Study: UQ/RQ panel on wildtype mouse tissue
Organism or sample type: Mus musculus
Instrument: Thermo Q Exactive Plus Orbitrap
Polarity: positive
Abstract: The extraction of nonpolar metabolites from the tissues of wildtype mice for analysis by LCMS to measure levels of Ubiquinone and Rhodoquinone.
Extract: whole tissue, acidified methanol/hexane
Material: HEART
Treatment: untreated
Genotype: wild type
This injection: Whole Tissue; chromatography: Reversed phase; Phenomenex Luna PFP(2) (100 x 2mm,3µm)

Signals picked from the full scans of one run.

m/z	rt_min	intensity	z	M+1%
880.753	5.89	1.4e4	-	-
633.449	5.89	1.1e4	-	-
600.488	5.90	2.1e4	-	-
753.497	5.90	1.8e4	-	-
851.718	5.90	1.7e4	-	-
626.401	5.90	1.7e4	-	-
635.450	5.90	1.4e4	-	-
857.670	5.90	1.4e4	-	-
767.528	5.90	1.3e4	-	-
733.551	5.90	1.2e4	-	-
813.641	5.91	2.6e4	-	-
674.419	5.91	2.1e4	-	-
959.683	5.91	2.1e4	-	-
934.685	5.91	2.0e4	-	-
858.664	5.91	1.8e4	-	-
648.407	5.91	1.7e4	-	-
753.507	5.91	1.7e4	-	-
819.725	5.91	1.6e4	-	-
743.435	5.91	1.5e4	-	-
961.705	5.91	1.4e4	-	-
748.547	5.91	1.4e4	-	-
721.493	5.91	1.3e4	-	-
923.217	5.91	1.1e4	1	67
827.711	5.91	1.1e4	-	-
818.723	5.92	2.9e4	1	64
688.531	5.92	1.9e4	-	-
639.410	5.92	1.4e4	-	-
738.541	5.92	1.1e4	-	-
677.475	5.94	1.5e4	-	-
633.450	5.94	1.3e4	-	-
792.719	5.94	1.2e4	-	-
877.717	5.95	2.5e4	-	-
814.651	5.95	2.4e4	1	46
925.809	5.95	2.0e4	-	-
879.767	5.95	1.8e4	-	-
843.702	5.95	1.3e4	-	-
798.669	5.95	1.3e4	-	-
675.442	5.95	1.2e4	-	-
882.671	5.96	2.2e4	-	-
788.621	5.96	2.0e4	1	61
853.748	5.96	1.7e4	-	-
960.697	5.96	1.3e4	-	-
731.549	5.96	1.1e4	-	-
611.606	5.96	1.1e4	-	-
787.622	5.97	1.7e4	-	-
786.600	5.97	1.4e4	-	-
749.533	5.97	1.1e4	-	-
810.563	5.98	1.2e4	-	-
631.632	5.98	1.2e4	-	-
622.418	5.98	1.1e4	-	-
852.716	5.98	1.1e4	-	-
863.613	6.00	2.0e4	1	54
818.474	6.00	1.4e4	-	-
930.714	6.00	1.2e4	-	-
905.634	6.01	1.9e4	-	-
967.675	6.01	1.4e4	-	-
903.722	6.02	1.6e4	-	-
714.586	6.02	1.5e4	-	-
688.525	6.03	2.2e4	-	-
940.755	6.03	2.0e4	-	-
619.430	6.03	1.9e4	-	-
886.691	6.03	1.9e4	-	-
647.477	6.03	1.7e4	-	-
857.657	6.03	1.7e4	-	-
723.505	6.03	1.6e4	-	-
974.817	6.03	1.5e4	-	-
730.565	6.03	1.4e4	-	-
837.582	6.03	1.4e4	1	57
714.446	6.03	1.3e4	-	-
675.509	6.03	1.2e4	-	-
955.749	6.04	1.9e4	-	-
757.464	6.04	1.8e4	-	-
701.407	6.04	1.7e4	-	-
677.481	6.04	1.6e4	-	-
819.595	6.04	1.6e4	-	-
861.493	6.04	1.2e4	-	-
941.741	6.05	2.2e4	-	-
946.707	6.05	1.8e4	-	-
760.580	6.05	1.6e4	-	-
882.658	6.06	1.8e4	-	-
693.467	6.06	1.6e4	-	-
787.599	6.06	1.5e4	-	-
714.580	6.06	1.3e4	-	-
845.614	6.06	1.3e4	-	-
635.465	6.07	1.7e4	-	-
614.484	6.08	1.4e4	-	-
647.462	6.08	1.4e4	-	-
629.493	6.08	1.1e4	-	-
892.810	6.09	2.4e4	-	-
672.531	6.09	2.2e4	-	-
881.646	6.09	1.9e4	-	-
995.733	6.09	1.8e4	-	-
916.788	6.09	1.4e4	-	-
793.573	6.09	1.4e4	-	-
710.503	6.09	1.2e4	-	-
810.563	6.09	1.2e4	-	-
947.725	6.09	1.1e4	-	-
968.678	6.09	1.1e4	-	-
926.770	6.09	1.1e4	-	-
914.734	6.10	2.5e4	-	-
879.616	6.10	1.7e4	-	-
792.580	6.10	1.5e4	-	-
677.468	6.10	1.4e4	-	-
931.694	6.10	1.4e4	-	-
762.557	6.10	1.1e4	-	-
814.653	6.11	1.4e4	-	-
887.700	6.11	1.4e4	-	-
855.651	6.11	1.2e4	1	82
920.694	6.12	2.1e4	-	-
701.418	6.12	1.9e4	-	-
890.786	6.12	1.5e4	-	-
673.531	6.12	1.2e4	-	-
753.510	6.14	1.3e4	-	-
811.556	6.15	1.2e4	-	-
626.583	6.17	1.9e4	1	48
667.609	6.17	1.5e4	-	-
863.703	6.17	1.4e4	-	-
730.560	6.17	1.3e4	-	-
662.611	6.17	1.1e4	-	-
934.693	6.18	1.8e4	-	-
882.673	6.19	1.7e4	-	-
949.651	6.19	1.1e4	-	-
654.610	6.20	2.5e4	-	-
670.624	6.20	2.3e4	-	-
975.817	6.20	1.7e4	1	67
693.459	6.20	1.3e4	-	-
617.465	6.20	1.2e4	-	-
648.469	6.20	1.1e4	-	-
694.634	6.21	2.2e4	-	-
608.604	6.21	1.2e4	-	-
979.774	6.22	2.6e4	1	61
692.618	6.22	1.3e4	-	-
767.529	6.22	1.3e4	-	-
649.522	6.22	1.3e4	-	-
757.461	6.23	1.8e4	-	-
881.658	6.23	1.8e4	1	71
892.676	6.23	1.7e4	-	-
796.523	6.23	1.7e4	-	-
996.763	6.23	1.6e4	1	56
655.608	6.23	1.1e4	-	-
753.498	6.24	1.8e4	-	-
879.591	6.24	1.8e4	-	-
637.601	6.24	1.4e4	-	-
645.506	6.24	1.1e4	-	-
683.431	6.24	1.1e4	-	-
790.576	6.24	1.1e4	-	-
887.714	6.25	1.4e4	-	-
623.507	6.25	1.2e4	1	49
695.640	6.25	1.1e4	-	-
650.653	6.25	1.1e4	-	-
914.750	6.26	1.9e4	-	-
776.573	6.26	1.3e4	-	-
861.612	6.27	1.7e4	-	-
693.470	6.27	1.5e4	-	-
811.565	6.27	1.3e4	-	-
962.718	6.27	1.3e4	-	-
942.734	6.27	1.2e4	-	-
766.527	6.28	2.6e4	-	-
701.408	6.28	1.8e4	-	-
801.605	6.29	1.5e4	-	-
747.529	6.29	1.1e4	-	-
863.608	6.30	1.9e4	-	-
619.428	6.30	1.8e4	-	-
938.239	6.30	1.5e4	1	82
957.722	6.30	1.1e4	-	-
951.247	6.30	1.1e4	-	-
679.479	6.31	2.3e4	-	-
676.444	6.31	2.1e4	-	-
914.734	6.31	2.0e4	-	-
626.399	6.31	1.7e4	-	-
941.733	6.31	1.7e4	-	-
753.512	6.31	1.6e4	-	-
661.488	6.31	1.4e4	-	-
675.449	6.31	1.1e4	-	-
622.426	6.31	1.1e4	-	-
605.414	6.32	2.1e4	-	-
863.616	6.32	2.0e4	1	53
961.691	6.32	1.9e4	1	87
879.600	6.32	1.6e4	-	-
637.395	6.32	1.4e4	-	-
631.631	6.32	1.4e4	-	-
751.511	6.32	1.3e4	-	-
777.577	6.32	1.2e4	-	-
916.719	6.32	1.2e4	-	-
705.508	6.32	1.2e4	-	-
889.663	6.32	1.2e4	-	-
671.467	6.32	1.1e4	-	-
993.667	6.32	1.1e4	-	-
802.589	6.32	1.1e4	-	-
649.427	6.33	2.5e4	-	-
650.433	6.33	2.4e4	1	56
602.522	6.33	2.2e4	-	-
614.491	6.33	1.8e4	-	-
887.693	6.33	1.4e4	-	-
881.762	6.33	1.4e4	-	-
871.730	6.34	2.9e4	-	-
939.742	6.34	2.9e4	-	-
835.569	6.34	2.9e4	-	-
677.466	6.34	2.5e4	-	-
643.363	6.34	2.1e4	-	-
819.603	6.34	1.8e4	-	-
760.578	6.34	1.6e4	-	-
880.612	6.34	1.5e4	-	-
687.400	6.34	1.4e4	-	-
633.446	6.34	1.3e4	-	-
818.476	6.34	1.3e4	-	-
689.515	6.34	1.2e4	-	-
647.461	6.34	1.2e4	-	-
977.685	6.34	1.1e4	-	-
774.449	6.36	2.6e4	-	-
611.354	6.36	2.4e4	-	-
912.225	6.36	1.8e4	-	-
925.236	6.36	1.7e4	1	79
963.707	6.36	1.6e4	1	56
810.551	6.36	1.6e4	-	-
882.648	6.36	1.6e4	-	-
681.487	6.36	1.4e4	-	-
700.556	6.36	1.3e4	-	-
732.552	6.37	1.9e4	1	48
875.802	6.37	1.5e4	-	-
861.489	6.37	1.2e4	-	-
901.813	6.38	1.6e4	-	-
854.742	6.38	1.5e4	-	-
704.516	6.38	1.5e4	-	-
682.634	6.39	1.9e4	-	-
647.472	6.39	1.7e4	1	61
913.226	6.39	1.2e4	-	-
785.575	6.39	1.1e4	-	-
624.416	6.40	1.3e4	-	-
815.666	6.41	2.8e4	1	65
723.510	6.41	1.7e4	-	-
753.505	6.41	1.6e4	-	-
940.750	6.41	1.5e4	-	-
721.496	6.41	1.5e4	-	-
944.729	6.41	1.3e4	-	-
794.726	6.41	1.3e4	-	-
787.600	6.41	1.3e4	-	-
951.665	6.41	1.3e4	-	-
963.723	6.41	1.3e4	-	-
800.685	6.41	1.1e4	-	-
886.704	6.42	2.4e4	-	-
927.704	6.42	2.0e4	-	-
716.553	6.42	1.8e4	-	-
799.698	6.42	1.6e4	-	-
844.674	6.42	1.5e4	-	-
661.503	6.42	1.3e4	-	-
936.706	6.44	2.9e4	-	-
870.715	6.44	2.3e4	1	88
908.678	6.44	2.1e4	-	-
658.512	6.44	2.1e4	-	-
796.541	6.44	1.7e4	-	-
814.645	6.44	1.5e4	-	-
973.737	6.44	1.4e4	-	-
880.620	6.45	2.8e4	1	83
817.473	6.45	2.5e4	-	-
689.524	6.45	1.4e4	-	-
748.547	6.45	1.4e4	-	-
840.669	6.45	1.3e4	-	-
675.496	6.45	1.2e4	-	-
693.470	6.46	1.6e4	-	-
801.593	6.46	1.4e4	-	-
944.739	6.46	1.3e4	-	-
770.613	6.46	1.1e4	-	-
619.436	6.47	1.6e4	-	-
976.841	6.47	1.4e4	-	-
639.420	6.47	1.3e4	-	-
727.460	6.48	1.5e4	-	-
973.749	6.49	1.6e4	-	-
981.802	6.49	1.1e4	-	-
730.567	6.50	1.3e4	-	-
767.529	6.50	1.2e4	-	-
726.465	6.50	1.1e4	-	-
841.685	6.52	2.1e4	-	-
931.702	6.52	1.9e4	-	-
926.800	6.52	1.8e4	-	-
750.528	6.52	1.7e4	-	-
948.727	6.52	1.2e4	-	-
819.597	6.53	2.3e4	-	-
624.598	6.53	2.0e4	-	-
701.401	6.53	1.7e4	-	-
940.753	6.53	1.5e4	-	-
731.424	6.53	1.4e4	-	-
837.587	6.53	1.4e4	-	-
707.476	6.53	1.4e4	-	-
810.548	6.53	1.4e4	-	-
902.696	6.53	1.4e4	-	-
997.763	6.53	1.3e4	-	-
967.665	6.53	1.2e4	-	-
605.409	6.54	2.3e4	-	-
905.618	6.54	1.9e4	-	-
866.693	6.54	1.8e4	-	-
943.718	6.54	1.8e4	1	85
857.658	6.54	1.6e4	-	-
889.664	6.54	1.6e4	-	-
845.614	6.54	1.3e4	-	-
900.787	6.54	1.3e4	-	-
814.658	6.54	1.2e4	-	-
786.600	6.54	1.1e4	-	-
832.641	6.54	1.1e4	-	-
654.611	6.55	2.4e4	-	-
793.584	6.55	1.3e4	-	-
870.727	6.56	1.8e4	-	-
858.669	6.56	1.8e4	-	-
987.718	6.56	1.1e4	-	-
645.500	6.56	1.1e4	-	-
934.699	6.57	2.1e4	-	-
900.800	6.57	1.5e4	-	-
811.568	6.57	1.2e4	-	-
629.499	6.59	1.1e4	-	-
886.785	6.60	1.2e4	1	87
861.772	6.61	1.3e4	-	-
892.720	6.62	2.2e4	-	-
649.441	6.62	1.9e4	-	-
872.782	6.62	1.8e4	-	-
793.571	6.62	1.7e4	-	-
749.535	6.62	1.2e4	-	-
731.547	6.62	1.1e4	-	-
636.588	6.63	2.2e4	-	-
951.830	6.63	1.1e4	-	-
611.590	6.64	2.6e4	-	-
633.451	6.64	1.4e4	-	-
951.677	6.64	1.3e4	-	-
840.696	6.64	1.1e4	-	-
617.473	6.64	1.1e4	-	-
723.507	6.65	1.7e4	-	-
801.610	6.65	1.5e4	-	-
796.541	6.65	1.3e4	-	-
802.602	6.65	1.1e4	-	-
733.544	6.65	1.1e4	-	-
839.726	6.66	1.9e4	-	-
753.508	6.66	1.6e4	1	37
694.633	6.67	2.4e4	-	-
892.692	6.67	1.9e4	-	-
652.627	6.67	1.7e4	1	47
624.597	6.67	1.7e4	-	-
683.638	6.67	1.5e4	-	-
710.511	6.67	1.4e4	-	-
618.627	6.67	1.4e4	-	-
751.520	6.67	1.3e4	-	-
981.794	6.68	1.8e4	1	84
681.496	6.69	2.0e4	-	-
976.844	6.69	1.7e4	-	-
678.699	6.69	1.1e4	-	-
956.777	6.70	2.7e4	-	-
997.766	6.70	2.6e4	1	60
882.663	6.70	2.4e4	-	-
951.847	6.70	2.0e4	-	-
675.497	6.70	1.1e4	-	-
682.638	6.71	2.9e4	-	-
908.677	6.71	2.1e4	-	-
871.732	6.71	2.0e4	-	-
899.772	6.71	1.9e4	-	-
941.722	6.71	1.6e4	-	-
670.423	6.71	1.6e4	-	-
944.724	6.71	1.3e4	-	-
951.666	6.71	1.2e4	-	-
645.497	6.71	1.2e4	-	-
951.816	6.72	2.0e4	1	59
647.472	6.72	1.8e4	-	-
788.601	6.72	1.4e4	-	-
957.765	6.72	1.3e4	-	-
881.638	6.74	2.8e4	-	-
915.706	6.74	1.5e4	1	61
814.654	6.74	1.4e4	-	-
967.677	6.74	1.2e4	-	-
787.590	6.74	1.2e4	-	-
840.677	6.74	1.1e4	-	-
856.665	6.75	1.4e4	-	-
942.750	6.75	1.1e4	-	-
648.468	6.75	1.1e4	-	-
846.620	6.75	1.1e4	-	-
679.476	6.76	2.4e4	-	-
940.754	6.78	2.5e4	-	-
635.465	6.78	1.8e4	-	-
732.559	6.79	1.5e4	-	-
883.664	6.80	2.8e4	-	-
926.801	6.80	2.0e4	-	-
757.461	6.80	1.7e4	-	-
887.709	6.80	1.7e4	-	-
918.717	6.80	1.5e4	-	-
953.749	6.80	1.4e4	-	-
928.833	6.80	1.3e4	-	-
786.600	6.80	1.1e4	-	-
963.718	6.81	2.1e4	1	93
676.454	6.81	1.6e4	-	-
940.255	6.81	1.5e4	-	-
687.400	6.81	1.3e4	-	-
657.513	6.81	1.1e4	-	-
903.837	6.82	1.8e4	-	-
643.363	6.82	1.7e4	-	-
993.674	6.82	1.1e4	-	-
861.617	6.83	1.6e4	-	-
927.250	6.83	1.5e4	1	86
647.474	6.83	1.4e4	-	-
746.564	6.83	1.1e4	-	-
605.416	6.84	2.2e4	-	-
639.412	6.84	1.5e4	-	-
810.548	6.84	1.5e4	-	-
882.749	6.85	1.9e4	-	-
652.446	6.85	1.4e4	-	-
